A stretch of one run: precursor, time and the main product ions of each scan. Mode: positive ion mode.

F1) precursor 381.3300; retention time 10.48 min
     Ion m/z     Relative
    381.3302         1000
    129.0480          199
    145.0431          172
    363.3191           48
    131.0271           24

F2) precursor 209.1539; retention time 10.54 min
     Ion m/z     Relative
    209.1539         1000
    117.9597          561
    135.9703          113
    185.9968           54
    167.9870           33
    150.0658           27

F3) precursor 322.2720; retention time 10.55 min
     Ion m/z     Relative
    322.2731         1000
    276.8539           84

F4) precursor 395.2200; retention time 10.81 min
     Ion m/z     Relative
    331.1774         1000
    189.0058          752
    173.0108          691
    174.9901          663
    313.1671          596
    349.1880          461
    158.9957          448
    177.0054          377
    116.9720          329
    203.0216          287
    116.9848          259
    170.9955          236
    187.0269          229
    181.0528          221
    191.0216          121
    185.0106          117
    213.0419          117
    209.0827          109
    145.0161          106
    367.1985           99
    131.0004           91
    199.0267           90

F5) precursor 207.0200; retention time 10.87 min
     Ion m/z     Relative
    115.9641         1000
    133.9746          261
    184.0013          115
    165.9911           66
    116.9720           51
    156.9910           36

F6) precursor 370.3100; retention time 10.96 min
     Ion m/z     Relative
    370.3142         1000
     78.0373          319
    108.0476           47
    157.0855           38
    247.2197           38
    172.1496           37
    131.1152           35
     72.8899           30

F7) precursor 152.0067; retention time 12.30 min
     Ion m/z     Relative
     88.0043         1000
     97.0097          327
    111.0205          279
    100.0141          240
     89.0021          176
    110.0714          175
    115.9641           97
    110.0599           78
     78.9992           62
    112.0179           62
    124.0877           60
    111.0556           59
    138.9798           58
    134.0719           55
     83.0607           50
     68.0498           46
     98.0072           45
    111.0671           40

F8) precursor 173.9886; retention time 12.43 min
     Ion m/z     Relative
    118.9675         1000
    132.0816          646
     61.9957          168
     70.0302          156

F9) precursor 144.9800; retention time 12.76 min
     Ion m/z     Relative
    121.9663         1000
     62.9295          180
    103.9557          129
    144.9823           49

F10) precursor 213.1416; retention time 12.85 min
     Ion m/z     Relative
    213.1416         1000
    145.0428          254
    129.0481          225
    195.1310          220
     56.0785           42

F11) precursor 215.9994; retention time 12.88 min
     Ion m/z     Relative
     87.9771         1000
    173.9885          483
    174.1033           62
    209.8369           42
    109.9171           39

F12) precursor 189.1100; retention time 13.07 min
     Ion m/z     Relative
    148.0869         1000
    172.0875          906
    107.0604          352
    173.0826          187
    116.1212          165
     51.0798          135

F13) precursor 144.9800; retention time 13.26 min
     Ion m/z     Relative
    121.9662         1000
     62.9295          195
    103.9556          140
    144.9822           57

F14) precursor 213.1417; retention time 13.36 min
     Ion m/z     Relative
    213.1420         1000
    145.0429          295
    129.0477          168
    195.1315          167
    197.1088           80
    201.2546           32

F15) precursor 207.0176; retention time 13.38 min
     Ion m/z     Relative
    115.9641         1000
    133.9748          199
    184.0013          100
    165.9908           81
    116.9720           48
    156.9910           46
    165.1137           40

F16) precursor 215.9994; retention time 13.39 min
     Ion m/z     Relative
     87.9772         1000
    173.9885          543
    115.9639           52
    131.1609           43
     67.0134           42
    156.9681           42
     70.0204           38

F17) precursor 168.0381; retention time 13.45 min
     Ion m/z     Relative
    117.9595         1000
    118.9671          351
    135.9700          197
     86.9410          183
    125.0824          142
    126.1027          129
    125.0907           66
    127.9681           64
    126.0775           51
    124.0872           48
    104.9519           44
     84.9457           43
     86.0600           40
    126.0664           39
    146.8222           34
     68.0497           33
    109.0761           32

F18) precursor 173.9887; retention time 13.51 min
     Ion m/z     Relative
    132.0808         1000
    118.9674          613
     87.9774          393
    118.0653          320
    144.0810          320
     90.8718          255
    147.9012          253

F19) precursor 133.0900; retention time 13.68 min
     Ion m/z     Relative
     64.9277         1000
    123.9645          867
     89.0021          554
     98.0074          345
     89.0598          200
    117.9597          142
    105.9539          112
     90.0010          109
    118.9675           82
     62.9295           41
    110.0602           33

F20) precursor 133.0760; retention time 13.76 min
     Ion m/z     Relative
     64.9277         1000
    123.9646          872
    133.0762          207
    105.9539          118
     62.9295           75
    110.0602           54
    122.9700           43

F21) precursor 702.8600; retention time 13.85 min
     Ion m/z     Relative
    226.9518         1000
    158.9646          572
     90.9768          506
    594.1885           47
    631.1049           45
    481.3485           40
    430.8092           39
    249.2914           39
    178.0387           36
    185.9798           35
     64.9775           34
     81.0034           31

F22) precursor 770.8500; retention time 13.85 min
     Ion m/z     Relative
    226.9519         1000
     90.9768          727
    158.9644          565
    535.3677           82
    187.8948           75
    224.2791           72
     88.8603           66
     53.9539           57

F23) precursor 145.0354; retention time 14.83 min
     Ion m/z     Relative
    122.0194         1000
    121.9664          658
     84.9599          116
     62.9296          101
    103.9556           78
     97.0076           47
    126.9555           46
    104.0088           45
     55.9349           35

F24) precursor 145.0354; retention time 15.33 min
     Ion m/z     Relative
    122.0194         1000
    121.9663          132
     84.9599          105
     97.0078           52
    104.0090           46

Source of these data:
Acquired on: Q Exactive
Study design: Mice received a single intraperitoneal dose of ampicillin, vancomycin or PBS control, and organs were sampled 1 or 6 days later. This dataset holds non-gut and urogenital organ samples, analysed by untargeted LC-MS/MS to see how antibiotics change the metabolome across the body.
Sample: run type: blank
Project: ABX 3D Mouse Plates 22-28
Repository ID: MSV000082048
